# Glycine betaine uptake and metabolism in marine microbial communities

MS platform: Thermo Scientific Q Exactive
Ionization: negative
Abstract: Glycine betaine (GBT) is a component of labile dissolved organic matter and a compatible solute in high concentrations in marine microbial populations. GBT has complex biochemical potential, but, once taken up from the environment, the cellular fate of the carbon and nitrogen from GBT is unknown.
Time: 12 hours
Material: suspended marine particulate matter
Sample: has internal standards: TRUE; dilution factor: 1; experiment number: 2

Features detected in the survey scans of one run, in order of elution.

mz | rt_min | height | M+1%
112.9981 | 15.61 | 1.2e5 | -
99.0189 | 15.63 | 1.6e5 | -
214.9335 | 15.63 | 1.5e5 | -
117.0184 | 15.64 | 1.2e5 | -
103.0026 | 15.64 | 9.9e4 | -
122.9665 | 15.66 | 1.4e5 | -
190.9745 | 15.68 | 1.2e5 | -
61.9982 | 15.69 | 1.8e5 | -
244.9036 | 15.69 | 1.3e5 | -
129.0912 | 15.69 | 1.1e5 | -
105.9348 | 15.71 | 1.3e5 | -
346.8773 | 15.71 | 1.3e5 | -
165.0187 | 15.72 | 4.0e5 | -
141.0005 | 15.72 | 1.2e5 | -
198.9557 | 15.75 | 9.8e4 | -
60.9571 | 15.77 | 2.2e5 | -
102.0549 | 15.77 | 8.9e4 | -
61.1145 | 15.79 | 7.1e5 | -
60.8696 | 15.79 | 6.9e5 | -
253.9027 | 15.79 | 1.4e5 | -
131.0354 | 15.80 | 2.5e5 | -
304.9207 | 15.80 | 1.3e5 | -
103.9979 | 15.80 | 7.3e4 | -
171.0669 | 15.82 | 3.4e5 | -
66.0086 | 15.82 | 2.4e5 | -
61.0359 | 15.83 | 2.7e5 | -
228.0281 | 15.83 | 1.7e5 | -
265.9103 | 15.83 | 1.6e5 | -
84.0079 | 15.83 | 1.4e5 | -
60.8696 | 15.86 | 7.1e5 | -
60.9737 | 15.86 | 1.4e5 | -
60.9789 | 15.88 | 2.9e5 | -
228.9324 | 15.88 | 9.4e4 | -
60.9566 | 15.90 | 3.0e5 | -
157.0116 | 15.90 | 8.3e4 | -
63.9995 | 15.91 | 1.4e5 | -
214.0796 | 15.93 | 1.1e5 | -
228.0315 | 15.94 | 1.9e5 | -
256.9468 | 15.94 | 1.2e5 | -
163.0619 | 15.96 | 8.4e5 | -
